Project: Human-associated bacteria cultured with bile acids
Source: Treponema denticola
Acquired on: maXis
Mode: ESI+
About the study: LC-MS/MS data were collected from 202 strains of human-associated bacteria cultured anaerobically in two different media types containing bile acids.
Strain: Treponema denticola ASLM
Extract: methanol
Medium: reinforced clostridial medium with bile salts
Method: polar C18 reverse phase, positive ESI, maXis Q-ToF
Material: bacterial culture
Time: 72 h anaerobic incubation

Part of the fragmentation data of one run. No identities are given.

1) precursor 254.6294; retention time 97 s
110.0717;100
84.0455;60
227.1123;26
86.0974;21
111.0744;11
84.0830;10
251.1498;9
141.0676;7
157.1083;7
209.1045;7
166.0563;6
195.1477;6
95.0569;5
138.0675;5
210.1191;5
156.0761;5
136.0871;5
96.0484;4
228.1210;4
85.0478;4
120.0557;4
171.1143;4
209.1449;4
185.0978;4
129.1006;4
87.1021;4
143.1239;4
181.1081;4

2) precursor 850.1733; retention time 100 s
229.1546;100
231.1704;18
230.1576;12
86.0971;8
622.0290;7

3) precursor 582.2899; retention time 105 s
454.2299;100
357.1794;38
455.2335;31
268.1344;27
582.2858;22
301.1172;20
226.1241;16
244.1292;15
127.0879;15
155.0802;14
189.0871;14
188.1089;14
384.1985;13
351.1616;13
456.2455;13
86.0976;13
187.1055;13
143.0843;12
335.1797;12
291.1812;12
239.1125;12
180.1091;11
283.1398;11
558.0083;11
293.1211;11
244.1721;11
353.1373;11
397.2065;11

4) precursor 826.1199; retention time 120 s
622.0282;100
188.0709;29
623.0302;15
205.0968;11
189.0735;4

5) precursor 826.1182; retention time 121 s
622.0283;100
188.0706;38
205.0972;18
623.0306;12
189.0734;4

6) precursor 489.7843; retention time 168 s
229.1552;100
326.2066;75
340.1606;64
86.0974;39
173.1285;37
453.2451;36
226.1186;29
327.2088;20
425.2477;14
341.1651;13
201.1248;12
454.2530;11
213.1217;10
227.1771;9
230.1562;8
115.0877;7
198.1240;7
243.1112;7
437.2144;6
426.2493;6
356.1957;6
126.0560;5
243.1374;5
455.2503;5
209.1331;4
436.2148;4
229.1119;4
323.1319;4

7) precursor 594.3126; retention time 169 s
245.1130;100
583.3214;24
455.2654;20
342.1806;14
86.0976;13
584.3261;11
246.1165;11
307.1658;8
343.1852;8
120.0814;7
555.3303;6
427.2733;5
148.0590;5
317.1462;5
279.1763;4
216.1220;4
130.0490;4
585.3200;4
230.1590;3
101.0711;3
247.1173;3
217.1355;3
472.3000;3
84.0443;3
227.1023;3
456.2666;3
129.1030;3

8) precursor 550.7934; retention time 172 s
230.1134;100
337.2247;35
365.2183;24
136.0762;18
235.1455;15
213.0872;13
155.0811;13
231.1161;12
183.1511;11
263.1389;11
217.1345;11
245.1297;11
252.1348;10
399.2009;7
236.1480;6
439.1990;6
366.2235;6
338.2250;5
360.1925;4
240.1706;4
116.0709;4
512.2939;3
133.0616;3
484.2927;3

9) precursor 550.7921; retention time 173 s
230.1132;100
337.2240;32
365.2176;21
235.1446;16
136.0763;13
263.1390;12
217.1342;11
183.1487;11
155.0810;10
213.0857;9
252.1331;9
231.1152;9
245.1273;8
399.2042;7
133.0616;7
338.2255;6
366.2220;4
360.1911;3

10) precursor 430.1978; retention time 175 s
380.6634;100
381.1633;58
310.1582;32
430.2003;32
86.0970;21
407.1884;16
316.1400;15
310.6628;14
199.1823;11
381.6662;11
188.0729;9
366.1752;8
287.1586;8
330.1338;8
226.1153;7
325.1525;7
371.6502;7
239.1206;6
423.1894;6
296.1511;6
358.1591;5
277.1213;5
229.1667;5
116.0718;4
423.5211;4
288.1601;4
311.1684;4
205.0976;4

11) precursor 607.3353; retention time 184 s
230.1140;100
365.2168;27
337.2222;25
231.1160;17
213.1595;17
217.1341;14
183.1480;11
185.1647;11
213.0852;11
86.0973;10
136.0757;9
245.1290;9
252.1345;9
399.2015;8
155.0809;7
366.2166;6
133.0604;6
594.3204;6
376.2179;5
261.1232;5
211.1440;4
581.3494;4
512.2811;4
338.2275;3

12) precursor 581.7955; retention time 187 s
532.2618;100
581.7976;100
171.1512;50
523.7562;49
532.7706;44
482.7210;35
424.6768;31
509.2548;20
535.2639;20
483.2244;20
110.0724;17
326.2043;17
397.1939;16
86.0973;16
433.1915;16
396.7132;16
533.2654;16
510.2607;15
183.1534;13
427.2731;13
342.1824;13
396.2076;12
500.7655;12
523.2582;12
314.1918;12
553.3508;11
172.1587;10
532.3715;10

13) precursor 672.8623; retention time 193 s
473.2767;100
474.2820;29
245.1150;19
296.1983;10
475.2868;9
376.2235;8
199.1459;6
169.1332;6
397.2493;5
298.1801;5
496.3170;4
171.1476;4
342.1778;4
126.0568;4
263.1407;3
672.8604;3
360.1847;3

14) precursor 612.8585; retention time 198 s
245.1147;100
344.1819;81
583.3225;64
227.1035;61
171.1490;53
86.0977;32
199.1457;28
427.2725;28
342.1776;26
199.1067;22
455.2644;21
197.1287;19
229.1531;17
200.1462;16
201.1251;15
584.3116;15
118.0875;15
492.3215;13
247.1285;13
298.2121;13
296.1994;12
472.2840;12
554.3467;11
195.1199;11
295.1856;11
326.1656;11
405.2088;11
457.2681;11

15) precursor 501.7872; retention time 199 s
229.1552;100
185.1646;63
383.2296;53
217.1332;49
399.2044;36
245.1270;32
127.0884;31
136.0743;26
286.1761;25
86.0972;22
318.1445;20
120.0822;18
213.1585;17
287.1788;14
218.1358;12
384.2275;12
415.2012;11
167.1197;9
408.1953;9
473.2724;8
337.2192;8
183.1533;8
331.1979;8
230.1604;8
245.0955;8
261.1222;8
214.1573;7
372.2038;7

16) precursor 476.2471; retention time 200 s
476.2441;100
86.0982;18
245.1295;15
103.0580;13
187.1469;13
458.2443;13
299.1827;11
273.1837;11
375.0671;11
235.1497;11
99.0503;10
326.0051;10
181.0975;10
473.1898;10
474.2614;10
407.2272;10
121.0861;10
120.0796;10
132.0132;10
173.0828;10
464.8487;10
370.9097;9
287.1236;9
241.1344;8
285.1761;8
303.1981;8
282.1049;8
326.2105;8

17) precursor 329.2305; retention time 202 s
329.2282;100
216.9391;11
224.0752;10
186.9221;8
132.1005;8
120.0847;7
188.9559;7
240.8799;7
280.9936;7
286.8827;7
197.0403;7
303.1169;7
98.0609;6
164.1407;6
212.9148;5
262.0941;5
257.1491;5
156.9154;4
127.0895;4

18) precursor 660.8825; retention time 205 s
344.1819;100
227.1022;45
296.1957;36
197.1287;32
583.3236;32
199.1097;31
455.2614;23
295.1882;15
395.2661;15
229.1181;15
345.1871;14
326.1693;13
492.3123;9
342.1816;9
584.3255;8
295.6906;8
86.0974;8
338.1333;8
486.2701;7
297.1934;6
427.2701;6
120.0798;6
228.1052;6
346.1865;6
169.1341;6
217.1327;5
425.7635;5
472.2913;5

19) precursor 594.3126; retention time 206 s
245.1135;100
584.3300;41
342.1827;34
246.1166;32
583.3273;31
455.2753;24
86.0958;19
457.2731;16
343.1853;15
241.1549;14
297.1727;14
341.2347;13
582.3212;13
180.8973;12
350.1331;12
360.1989;12
126.0541;12
580.3587;12
594.3042;12
342.6937;11
402.1829;11
552.2763;11
256.0892;11
392.6657;11
373.1713;11
433.1433;11
377.2285;10
113.0656;10

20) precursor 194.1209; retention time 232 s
135.0435;100
107.0495;64
136.0483;16
113.9388;8
133.0169;7
105.0148;7
84.9587;7
108.0521;7
136.0843;6
110.0567;6
134.8898;5
160.0089;5
124.1117;4
133.9224;4

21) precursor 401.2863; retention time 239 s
401.2897;100
133.9704;10
285.2040;7
195.0442;6
333.9519;6
144.1004;5
199.1090;5
223.0919;5
283.0023;5
142.0910;5
160.9198;5
204.8883;5
338.4031;5
214.9202;5
115.9629;5
350.0643;5
188.1454;5
333.2229;5
243.0590;4
298.0012;4
76.9331;4
80.9455;4
294.9780;4
300.9524;4
319.1200;4
307.9468;3
187.1049;3
211.9624;2

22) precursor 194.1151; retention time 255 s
135.0435;100
107.0485;58
98.0612;12
105.0731;9
77.0374;9
136.0464;8
167.0864;6
145.9027;6
150.0753;5
121.0773;5
108.0544;5
192.0102;4
132.0055;4
146.9709;4

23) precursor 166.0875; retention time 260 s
84.9602;100
103.0529;13
102.9698;12
107.0513;12
120.0773;10
136.0664;10
146.0661;7
98.0585;7
146.9622;7
105.0016;7
121.0872;4

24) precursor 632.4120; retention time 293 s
355.2635;100
465.2522;27
373.2745;27
356.2663;26
431.2784;15
447.2430;11
466.2521;10
483.2619;7
374.2772;6
337.2523;5
357.2694;5
428.2714;4
410.2565;4
448.2461;4
432.2754;3

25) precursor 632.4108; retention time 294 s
355.2635;100
373.2728;28
356.2668;27
431.2754;24
465.2524;23
447.2409;19
374.2763;10
466.2543;7
432.2764;6
337.2495;5
483.2615;5
245.1534;5
419.2647;4
448.2483;3
410.2591;3
428.2679;3

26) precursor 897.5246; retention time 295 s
489.2347;100
490.2397;37
491.2325;33
453.2561;33
80.9485;12
431.2753;11
492.2372;8
855.5354;5
861.5471;5
454.2595;4
86.0962;3
355.2633;3
879.5391;3
82.9456;3

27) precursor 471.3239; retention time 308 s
471.3282;100
80.9474;20
431.2808;15
206.9329;14
242.1185;13
368.8195;11
318.8831;10
168.9231;10
196.8628;10
375.0924;9
266.9009;9
288.9155;9
373.9680;9
204.9351;7
254.8889;7
378.8547;7
453.1255;7
316.8519;7
432.2857;6
359.9720;5
443.2039;5
468.2548;5

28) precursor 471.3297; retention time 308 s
471.3232;100
355.1426;15
304.9478;12
393.9798;11
196.0682;10
432.3057;9
99.9895;9
344.8822;9
248.9385;9
346.9718;8
431.2520;8
338.8700;8
363.9178;8
203.0984;7
298.1514;7
186.9854;7
193.9535;6
469.3107;6
159.0450;6
330.9679;6
324.8462;6
348.8225;6
408.8943;5

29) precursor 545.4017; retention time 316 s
545.4028;100
90.9771;9
216.9404;4
291.9484;3
231.0872;3
432.2791;3
361.0365;3
220.9082;3
203.0630;3
504.1118;3
132.9874;2
344.8718;2
100.9501;2
417.1584;2
280.9599;2
335.9408;2
355.8638;2
360.7826;2
414.8170;2
453.2517;2
339.1630;2
430.2412;2
457.3062;2
220.9338;2
457.5062;2
455.0589;1
542.0748;1

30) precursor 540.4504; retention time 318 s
200.9516;100
272.0496;48
292.9063;48
399.8136;45
110.0693;44
321.1557;42
322.9564;42
428.8814;42
316.9821;41
312.1914;40
409.9235;40
370.9968;37
356.7791;34
520.5272;34
333.0515;33
169.1356;32
274.8871;26
363.8221;26
382.1134;26
80.9477;25

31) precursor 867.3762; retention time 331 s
453.1670;100
454.1689;27
455.1712;13
437.1920;7
223.1386;7
226.9639;7
470.7874;6
190.9052;6
261.1568;6
145.0617;6
485.9550;5
326.9988;5
538.7991;5
405.8497;5
158.9612;5
462.7641;4
682.9065;4
129.1033;4
592.7569;4
379.1593;4
171.0685;4
642.8223;4
667.8466;4
327.1798;4
372.1439;4
478.8561;4
484.8481;4
573.8205;4

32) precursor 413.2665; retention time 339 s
413.2655;100
119.0863;45
205.1022;15
122.9554;12
323.2367;12
345.0219;11
167.0690;10
80.9488;10
220.9367;9
327.1994;9
118.9169;9
240.9200;9
291.0947;9
390.1946;9
174.1295;9
271.2313;8
273.1087;8
270.9565;8
301.0101;7
396.2673;7
86.0951;6
261.0908;6
326.9016;6
255.8395;6

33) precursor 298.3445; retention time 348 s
298.3475;100
186.2203;62
239.1716;9
141.9926;8
273.1064;8
250.9351;8
170.0923;7

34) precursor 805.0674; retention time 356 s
415.2822;100
416.2854;22
433.2928;16
434.2956;4

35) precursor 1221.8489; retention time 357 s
829.5560;100
437.2647;71
830.5605;52
438.2676;14
831.5640;13
825.5429;12
824.5478;7
439.2719;6
832.5623;5
823.5388;4
826.5497;3

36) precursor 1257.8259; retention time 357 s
473.2409;100
475.2408;28
474.2432;19
476.2418;7
865.5381;3

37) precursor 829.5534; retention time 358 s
437.2648;100
438.2695;32
437.1928;30
415.2792;7
439.2752;7
438.1996;5
633.4138;4
450.2463;3

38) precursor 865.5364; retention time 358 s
473.2403;100
474.2435;23
475.2369;23
437.2692;19
80.9473;7
438.2597;4
421.2325;3

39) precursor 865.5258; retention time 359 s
473.2424;100
475.2418;30
437.2673;20
474.2447;18
80.9497;18
476.2496;8
438.2685;5
824.5488;4
453.1752;4
823.5403;3
319.6627;3

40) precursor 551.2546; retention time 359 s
437.2682;100
438.2650;33
449.2561;21
505.2515;16
415.2767;11
506.2517;9
416.2920;9
143.0856;9
548.8243;9
167.0761;8
507.2294;8
493.2192;8
533.3380;8
429.1837;8
431.2401;8
479.3638;8
419.2380;7
158.9687;7
332.1499;7
408.9043;7
505.9403;7
156.0868;7
358.2828;7
407.1657;7
400.9920;6
439.2235;6
140.0626;6
161.0184;6

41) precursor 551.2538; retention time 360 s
437.2659;100
438.2628;29
505.2590;19
415.2862;17
416.2846;12
140.0687;10
453.2697;8
439.2617;7
433.2018;7
490.2078;6
391.1980;6
503.2355;6
531.2086;6
507.2089;5
495.2321;5
197.0262;5
472.2177;5
189.1604;5
142.0685;5
229.1970;5
357.2717;5
364.0264;5
491.2965;5
437.1987;5
450.2557;5
507.5748;5
188.9695;5
489.2041;5

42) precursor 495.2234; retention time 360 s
437.2655;100
438.2614;13
298.8858;12
449.2556;11
386.9700;10
227.0877;10
465.2699;10
495.2272;9
363.1336;9
90.9780;9
396.2427;8
413.1939;8
342.1805;7
467.2696;7
353.1650;7
374.2199;7
343.1577;7
351.0723;7
393.0994;7
375.1001;7
415.2776;7
149.1319;6
232.9090;6
226.9819;5
453.2676;5
481.2513;4

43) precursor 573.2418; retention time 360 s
437.2650;100
438.2666;35
573.2339;14
270.8936;14
505.2430;14
449.2568;13
182.0818;13
152.0626;11
133.0678;11
507.2484;11
278.2056;10
439.2659;10
514.8665;10
455.2765;10
532.1931;10
415.2859;9
191.0757;9
290.8775;9
478.3704;8
318.8696;8
464.9034;8
533.2006;8
413.0092;8
457.2182;8
85.9460;8
333.1524;8
413.2231;8
489.2221;8

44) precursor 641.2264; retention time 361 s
437.2623;100
182.9348;20
573.2332;17
435.8228;16
268.1214;16
253.1674;15
251.0311;14
83.0879;14
216.9238;14
566.1368;12
505.2515;11
581.1772;11
128.9529;11
574.8834;11
583.2369;10
539.2096;10
439.2721;10
229.1449;10
468.2717;10
483.9352;10
457.2564;9
179.1046;9
553.1653;9
597.1541;9
473.2496;9
174.9542;8
638.4243;8
217.0849;8

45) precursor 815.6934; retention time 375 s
184.0742;100
185.0785;16
336.9283;13
158.9635;7
370.9016;7
404.9086;6
200.9150;6
815.7033;6
256.9611;6
164.9260;6
336.8277;5
175.0320;5
200.9574;5
322.8195;5
492.2458;5
303.9153;4
167.0669;4
804.8920;4
216.9347;4
691.5075;4
378.9114;4
437.2198;4
681.4954;4
104.1142;4
348.3010;4
226.9505;4
606.8495;4
684.1796;4

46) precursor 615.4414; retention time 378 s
615.4469;100
276.8927;9
361.1887;8
411.9729;8
440.2598;8
363.8260;8
216.9408;8
438.2645;8
291.0992;7
373.9558;7
395.9732;7
288.8606;7
326.8581;7
426.3761;6
556.2966;6
336.9431;5
593.1618;5
612.9727;5
554.4024;4
295.8801;4
254.9136;4

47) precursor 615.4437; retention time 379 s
615.4405;100
128.9560;15
158.9657;8
393.9754;7
218.9166;7
140.9708;6
226.9503;5
232.9028;5
572.9820;5
241.0029;5
150.9356;5
200.9522;5
216.9271;5
258.1053;5
366.8158;5
556.1895;5
579.3383;5
284.9960;5
289.1776;5
345.1273;5
557.1757;4
613.3347;4
512.9935;4
417.0295;4
307.9189;4
393.8214;4

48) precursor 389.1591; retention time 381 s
247.0445;100
323.0762;54
248.0476;41
229.0350;37
91.0551;23
287.0542;22
211.0207;17
212.0242;14
249.0495;13
230.0326;13
288.0485;12
184.8892;10
174.9717;10
324.0726;10
154.0038;9
92.0604;8
235.0538;8
331.2148;7
189.1296;7
305.0693;7
370.3211;7
233.1538;6
387.2395;6
387.3197;6
118.9798;6
119.9992;6
178.0984;6
248.0159;6

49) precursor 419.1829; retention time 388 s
419.1838;100
321.1411;41
203.0464;24
221.0543;19
146.9797;17
83.0264;9
389.2400;9
90.9765;8
118.9975;8
226.9557;7
80.9479;6
141.0912;6
416.2901;6
185.7990;6
216.9280;6
317.1293;5
128.9536;4

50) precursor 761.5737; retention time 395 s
761.5800;100
184.0758;12
90.9777;11
226.9495;8
352.9124;6
420.8578;6
216.9175;6
420.9155;5
184.8921;5
294.9579;4
203.0353;4
109.1001;4
255.8810;4
360.3172;4
488.8540;4
691.5176;4
216.9494;4
377.2101;4
82.9484;4
128.9514;4
516.8867;4
663.9715;4
401.9923;3
521.8961;3
120.9880;3
346.2466;3
552.8367;3
758.3823;3

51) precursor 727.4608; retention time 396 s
727.4609;100
388.8491;23
226.9482;20
90.9769;14
216.9177;14
128.9525;11
364.1862;11
200.9606;10
656.9859;9
79.0539;9
430.7218;9
320.8700;9
420.9061;9
582.3727;8
328.8744;8
463.1516;8
218.0033;8
348.8079;7
427.2992;7
571.2576;7
724.5106;7
292.1144;7
454.9178;7
456.8325;7
499.8333;7
697.2563;7
564.3257;7
323.1648;6
